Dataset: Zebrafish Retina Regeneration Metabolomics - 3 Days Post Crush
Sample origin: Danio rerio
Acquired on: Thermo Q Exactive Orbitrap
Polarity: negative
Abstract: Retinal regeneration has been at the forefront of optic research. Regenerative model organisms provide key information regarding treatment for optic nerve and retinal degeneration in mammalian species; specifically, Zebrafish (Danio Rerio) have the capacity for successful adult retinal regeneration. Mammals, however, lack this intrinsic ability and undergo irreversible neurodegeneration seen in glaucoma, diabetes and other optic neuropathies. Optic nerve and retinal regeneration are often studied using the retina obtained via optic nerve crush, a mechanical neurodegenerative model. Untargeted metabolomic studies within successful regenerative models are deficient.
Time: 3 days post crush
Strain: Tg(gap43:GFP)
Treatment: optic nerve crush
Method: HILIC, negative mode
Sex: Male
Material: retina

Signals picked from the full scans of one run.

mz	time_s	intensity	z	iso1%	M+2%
116.928	14	6.0e7	-	-	-
133.013	14	8.4e6	-	-	-
155.001	14	3.7e6	-	-	-
116.928	16	6.3e7	1	0	-
155.001	25	3.6e6	-	-	-
159.939	26	5.6e6	-	-	-
211.018	33	3.4e6	1	9	-
201.057	34	2.5e7	1	7	1
215.073	34	6.8e6	1	8	-
200.061	34	6.3e6	1	6	29
265.148	34	4.7e6	1	13	4
260.024	34	3.1e6	-	-	-
187.041	35	3.6e8	1	6	1
115.019	35	3.1e6	-	-	-
126.904	37	1.1e7	-	-	-
159.939	37	4.5e6	-	-	-
213.015	37	2.9e6	-	-	-
311.169	37	2.7e6	-	-	-
116.906	38	4.1e6	-	-	-
118.903	38	4.0e6	-	-	-
112.984	39	1.7e9	1	3	1
226.978	40	7.4e7	1	4	-
212.911	40	7.8e6	-	-	-
203.065	41	5.3e7	1	11	4
126.952	41	1.0e7	-	-	-
112.982	41	5.5e6	-	-	-
389.292	41	5.0e6	1	25	-
417.323	41	4.7e6	1	19	-
206.082	42	6.3e7	1	11	1
298.356	42	3.1e7	1	19	-
327.234	42	2.4e7	1	24	-
192.066	42	2.0e7	1	12	-
255.233	42	8.0e6	1	16	-
165.040	42	5.7e6	-	-	-
297.350	42	5.2e6	-	-	-
165.978	42	4.9e6	-	-	-
283.265	42	4.7e6	1	22	-
281.249	42	4.3e6	1	20	-
303.234	42	4.1e6	1	18	-
301.218	42	3.1e6	-	-	-
144.045	42	2.8e6	-	-	-
277.218	42	2.6e6	-	-	-
218.082	44	6.7e7	1	13	1
158.938	44	3.5e7	-	-	-
207.012	44	4.7e6	-	-	-
223.028	44	4.7e6	-	-	-
177.049	44	3.3e6	-	-	-
241.039	44	3.3e6	-	-	-
185.027	45	1.4e7	-	-	-
68.995	45	9.6e6	-	-	-
163.033	46	2.4e7	1	17	9
229.108	46	5.0e6	-	-	-
157.123	46	4.4e6	1	8	-
143.107	46	3.7e6	-	-	-
163.033	47	4.8e7	1	9	4
110.975	47	1.1e7	-	-	-
112.953	47	6.6e6	-	-	-
111.978	47	5.8e6	-	-	-
186.045	48	1.3e7	1	7	27
161.913	48	1.1e7	-	-	-
211.018	48	7.8e6	1	8	-
115.920	48	3.1e6	-	-	-
171.102	49	9.1e6	1	10	-
293.177	49	8.8e6	1	20	-
356.172	49	8.2e6	-	-	-
146.965	49	5.7e6	-	-	-
263.024	49	3.1e6	-	-	-
112.985	50	1.4e8	-	-	-
149.060	50	4.7e6	-	-	-
280.032	51	7.2e6	1	9	2
131.061	51	5.5e6	1	8	-
217.035	51	4.5e6	-	-	-
167.020	51	2.9e6	-	-	-
112.985	52	1.4e8	-	-	-
242.176	52	6.9e6	-	-	-
179.035	52	4.7e6	-	-	-
218.013	52	4.0e6	-	-	-
133.991	52	3.4e6	-	-	-
122.032	52	2.7e6	-	-	-
134.894	52	2.6e6	-	-	-
116.928	54	3.3e7	-	-	-
163.039	54	1.2e7	-	-	-
185.009	55	3.0e7	1	8	-
144.045	55	1.2e7	1	9	-
129.018	55	3.6e6	1	4	-
248.005	55	2.5e6	-	-	-
285.136	56	2.3e8	1	15	-
345.158	56	5.7e7	1	18	-
321.113	56	1.2e7	-	-	-
348.132	56	4.6e6	-	-	-
323.110	56	3.8e6	-	-	-
84.008	56	3.5e6	-	-	-
164.071	56	3.0e6	-	-	-
286.134	56	2.9e6	-	-	-
331.142	56	2.5e6	-	-	-
219.175	58	2.9e6	-	-	-
134.894	59	4.5e6	-	-	-
111.019	62	9.2e7	1	4	4
133.013	62	5.4e6	-	-	-
159.939	62	2.4e6	-	-	-
114.016	63	6.5e8	1	3	4
111.019	63	9.0e7	1	4	4
116.928	63	3.1e7	1	0	-
114.016	64	5.5e8	1	4	5
117.928	64	3.9e6	-	-	-
112.985	66	2.9e7	-	-	-
116.928	67	4.4e7	1	0	-
114.016	68	4.7e8	1	0	-
186.045	68	1.4e7	1	6	27
89.023	68	3.3e6	-	-	-
187.042	69	5.7e7	1	6	1
116.927	69	4.1e7	-	-	-
158.938	69	3.8e7	-	-	-
185.009	70	7.0e6	-	-	-
133.013	70	6.4e6	-	-	-
117.928	70	5.1e6	-	-	-
114.016	72	4.5e8	1	0	-
112.022	72	2.5e6	-	-	-
116.928	73	4.2e7	-	-	-
135.075	73	2.6e7	-	-	-
159.939	73	4.4e6	-	-	-
129.055	73	4.1e6	1	7	-
78.918	74	1.2e7	-	-	-
111.019	75	5.1e7	-	-	-
80.916	75	2.1e7	-	-	-
116.021	75	1.7e7	-	-	-
115.003	75	1.3e7	1	5	1
78.918	76	3.2e7	-	-	-
116.928	77	3.8e7	-	-	-
166.050	77	4.6e6	1	8	-
80.916	78	3.8e7	-	-	-
80.916	79	5.3e7	-	-	-
78.918	79	4.4e7	-	-	-
80.916	81	6.3e7	-	-	-
158.938	81	4.1e7	-	-	-
186.045	81	1.3e7	-	-	-
111.019	82	4.3e7	-	-	-
112.985	83	1.6e7	-	-	-
80.916	84	7.1e7	-	-	-
158.938	84	3.9e7	-	-	-
78.918	85	6.4e7	-	-	-
116.928	85	2.8e7	-	-	-
113.019	85	5.5e6	1	5	-
114.016	86	3.3e8	-	-	-
78.918	86	6.1e7	-	-	-
80.916	88	6.8e7	-	-	-
160.842	88	4.5e6	-	-	-
159.939	88	4.4e6	-	-	-
177.869	88	2.6e6	-	-	-
163.006	89	4.6e6	-	-	-
182.825	89	3.8e6	-	-	-
177.869	91	2.6e6	-	-	-
114.016	92	2.8e8	1	0	-
160.842	92	4.6e6	-	-	-
80.916	93	7.2e7	-	-	-
159.939	93	4.4e6	-	-	-
133.013	93	3.8e6	-	-	-
208.065	93	2.7e6	-	-	-
158.844	93	2.4e6	-	-	-
78.918	94	6.1e7	-	-	-
116.021	95	7.6e6	-	-	-
158.938	97	4.1e7	-	-	-
178.844	97	1.6e7	-	-	-
180.842	97	1.6e7	-	-	-
99.008	97	2.7e6	1	5	-
78.918	98	5.3e7	-	-	-
116.928	99	3.6e7	-	-	-
113.019	99	2.5e6	-	-	-
158.938	100	4.5e7	-	-	-
99.008	100	3.0e6	1	5	-
114.016	103	1.3e8	-	-	-
111.019	103	1.7e7	-	-	-
134.894	103	2.8e6	-	-	-
80.916	104	2.5e7	-	-	-
158.938	106	5.5e7	-	-	-
136.040	106	1.6e7	1	8	-
213.973	110	3.3e6	1	6	92
134.046	112	2.5e7	1	5	-
116.928	114	5.9e7	-	-	-
136.040	114	3.5e7	1	8	-
135.075	114	4.5e6	-	-	-
121.029	114	2.5e6	-	-	-
84.008	114	2.4e6	-	-	-
133.013	115	9.3e6	1	5	-
287.995	115	6.8e6	1	8	3
185.009	115	2.4e6	-	-	-
158.938	116	7.2e7	-	-	-
116.928	116	6.4e7	-	-	-
136.040	116	3.6e7	1	8	-
159.939	116	8.3e6	-	-	-
117.928	116	7.3e6	-	-	-
89.023	116	3.9e6	-	-	-
80.916	119	8.8e6	-	-	-
134.046	122	3.2e7	-	-	-
101.023	124	6.4e6	1	5	-
115.039	125	4.7e6	1	5	-
155.001	125	3.8e6	-	-	-
116.928	130	6.1e7	-	-	-
134.046	130	4.6e7	1	6	-
117.928	130	6.8e6	-	-	-
122.975	130	5.8e6	-	-	-
134.046	134	5.3e7	1	5	-
156.944	135	3.7e6	-	-	-
158.938	136	7.4e7	-	-	-
116.928	136	6.5e7	-	-	-
159.939	136	8.3e6	-	-	-
114.933	136	3.3e6	-	-	-
116.928	138	6.3e7	-	-	-
134.046	139	7.0e7	-	-	-
134.046	140	6.9e7	1	5	-
114.016	140	4.0e7	-	-	-
233.973	141	2.5e6	-	-	-
155.001	143	4.6e6	-	-	-
135.050	144	3.6e6	1	3	-
117.928	151	6.9e6	-	-	-
134.046	152	3.6e7	-	-	-
117.055	152	5.2e6	1	5	3
134.894	156	7.2e6	-	-	-
155.001	156	5.5e6	1	2	-
141.016	156	4.8e6	1	4	-
109.040	156	4.0e6	-	-	-
116.928	157	5.8e7	-	-	-
135.030	157	2.0e7	-	-	-
326.111	158	2.3e7	1	13	-
266.090	158	7.2e6	1	11	-
302.067	163	1.1e7	1	11	31
135.030	164	2.4e8	-	-	-
402.129	166	5.7e6	1	17	-
135.030	169	3.3e8	-	-	-
116.928	170	4.1e7	-	-	-
360.999	170	2.7e6	1	9	-
279.039	171	1.5e7	1	11	32
303.084	171	4.2e6	1	12	-
293.052	171	2.8e6	1	13	-
306.059	171	2.4e6	1	12	-
171.007	171	2.4e6	-	-	-
379.102	172	9.9e6	1	16	1
133.013	172	4.6e6	-	-	-
135.030	173	3.5e8	1	5	-
116.928	173	4.4e7	-	-	-
243.063	174	2.9e7	1	10	1
136.027	174	4.7e6	-	-	-
328.079	174	4.4e6	1	12	-
94.980	175	5.3e6	-	-	-
171.007	175	2.8e6	1	5	33
234.957	177	4.1e6	1	6	3
212.102	177	3.2e6	1	5	-
134.894	182	1.0e7	-	-	-
339.051	182	7.1e6	1	11	2
136.891	182	3.3e6	-	-	-
109.040	182	2.8e6	-	-	-
116.928	184	3.1e7	-	-	-
94.980	186	8.6e6	-	-	-
194.906	186	2.9e6	-	-	-
116.928	187	3.3e7	-	-	-
112.051	188	7.8e6	-	-	-
116.928	193	2.2e7	-	-	-
164.057	193	1.0e7	1	6	-
112.051	194	2.1e8	1	4	-
89.023	194	4.5e6	-	-	-
112.051	195	2.3e8	1	4	-
113.048	195	2.6e6	1	6	-
133.013	196	4.6e6	-	-	-
87.008	196	2.9e6	-	-	-
84.008	196	2.7e6	-	-	-
112.051	197	1.8e8	1	0	-
149.045	197	8.6e6	1	6	1
151.025	197	7.6e6	-	-	-
209.067	197	3.8e6	-	-	-
112.051	200	1.0e8	1	8	-
158.938	200	1.3e7	-	-	-
119.034	200	4.5e6	-	-	-
155.001	200	4.1e6	-	-	-
185.022	200	3.5e6	1	6	32
135.030	202	9.7e6	-	-	-
116.928	205	2.9e7	-	-	-
158.938	205	1.8e7	-	-	-
134.894	205	4.3e6	-	-	-
116.928	207	2.9e7	-	-	-
250.952	207	3.8e6	1	5	3
151.025	208	1.4e8	1	5	-
253.093	209	1.9e7	1	10	2
87.008	209	6.2e6	1	3	1
160.935	210	5.9e6	-	-	-
229.049	210	2.6e6	1	9	32
117.055	211	5.9e6	-	-	-
155.001	212	4.5e6	-	-	-
190.054	212	3.9e6	1	7	5
166.017	213	3.6e6	-	-	-
160.935	214	1.0e7	-	-	-
117.055	214	8.1e6	-	-	-
158.938	215	1.2e7	-	-	-
178.018	216	5.1e6	1	6	5
155.001	216	4.6e6	-	-	-
116.928	217	2.0e7	-	-	-
158.939	218	1.2e7	-	-	-
116.928	219	2.2e7	-	-	-
155.001	219	4.9e6	-	-	-
141.016	219	3.3e6	-	-	-
160.935	220	1.6e7	1	1	3
159.939	220	4.3e6	-	-	-
145.050	220	2.7e6	1	7	-
194.906	222	2.6e6	-	-	-
158.939	223	9.3e6	-	-	-
166.017	226	3.4e7	1	4	4
136.891	226	4.7e6	-	-	-
158.939	227	5.7e6	-	-	-
602.304	227	3.1e6	1	32	29
134.894	228	2.1e7	-	-	-
132.867	229	3.8e6	-	-	-
134.894	233	2.1e7	-	-	-
150.041	236	2.1e7	-	-	-
162.842	236	3.0e6	-	-	-
136.891	237	9.8e6	-	-	-
135.894	237	3.1e6	-	-	-
164.839	237	2.8e6	-	-	-
135.030	238	2.9e6	-	-	-
267.074	242	3.2e8	1	10	1
303.051	242	2.5e8	1	11	32
134.894	242	3.8e7	-	-	-
136.891	242	1.2e7	-	-	-
135.894	242	4.3e6	1	6	37
150.041	244	3.0e8	1	0	-
186.018	244	1.4e8	1	5	30
222.077	244	3.7e7	1	11	1
151.045	244	1.5e7	1	2	1
196.028	244	8.8e6	-	-	-
133.015	244	5.7e6	1	5	-
151.038	244	4.8e6	1	5	-
268.071	244	4.5e6	1	8	-
243.172	244	4.5e6	1	16	-
304.048	244	3.2e6	-	-	-
162.842	244	3.0e6	-	-	-
258.054	244	2.8e6	1	12	34
187.016	244	2.3e6	-	-	-
216.029	245	3.3e6	1	7	41
134.894	247	3.7e7	-	-	-
180.052	247	1.7e7	1	7	-
165.837	247	4.2e6	-	-	-
70.945	251	9.4e6	-	-	-
130.995	251	9.4e6	-	-	-
72.942	251	8.2e6	-	-	-
223.029	251	4.9e6	-	-	-
124.990	256	4.8e7	1	2	4
134.894	256	3.3e7	-	-	-
163.840	256	4.6e6	-	-	-
162.842	256	3.9e6	-	-	-
164.839	256	3.6e6	-	-	-
165.837	257	4.6e6	-	-	-
133.013	258	2.4e6	-	-	-
116.928	259	1.6e7	-	-	-
132.867	259	2.5e6	-	-	-
117.055	259	2.4e6	-	-	-
155.001	261	4.9e6	-	-	-
236.079	262	1.3e7	1	10	1
116.928	264	1.9e7	-	-	-
160.935	265	7.7e6	1	1	3
155.001	265	5.2e6	-	-	-
159.939	265	2.8e6	-	-	-
229.156	267	2.4e6	1	12	-
203.082	269	2.6e7	1	11	1
103.039	269	7.1e6	1	8	-
194.906	271	8.8e6	-	-	-
158.939	271	7.4e6	-	-	-
155.001	271	5.3e6	1	2	2
103.039	272	2.3e7	1	2	-
116.928	272	2.1e7	1	0	3
226.997	272	4.7e6	1	6	33
189.034	272	2.9e6	1	7	5
117.928	272	2.5e6	1	8	-
119.034	274	4.9e6	-	-	-
242.078	276	5.5e6	1	10	1
170.091	277	2.3e8	1	3	-
169.088	277	1.3e7	-	-	-
266.080	277	4.4e6	1	4	-
287.995	277	4.3e6	1	6	3
165.074	277	4.0e6	1	5	-
153.065	277	3.2e6	1	3	-
208.934	278	2.8e6	-	-	-
103.039	279	4.2e7	1	0	-
166.036	279	4.8e6	1	5	-
103.039	281	3.2e7	1	0	-
141.016	281	5.6e6	1	4	1
103.039	283	2.9e7	-	-	-
116.927	284	1.7e7	-	-	-
158.938	284	1.5e7	1	2	19
282.085	285	2.9e7	1	11	1
116.928	285	2.1e7	-	-	-
89.023	285	4.3e6	-	-	-
601.154	285	3.8e6	1	20	29
194.906	285	3.7e6	-	-	-
565.177	285	3.4e6	1	22	4
234.976	286	2.5e6	1	8	41
103.039	287	1.9e7	-	-	-
130.086	289	2.8e6	-	-	-
103.039	290	2.1e7	-	-	-
119.034	290	5.0e6	-	-	-
103.039	292	2.0e7	-	-	-
89.023	292	5.4e6	-	-	-
130.086	293	2.2e7	1	6	-
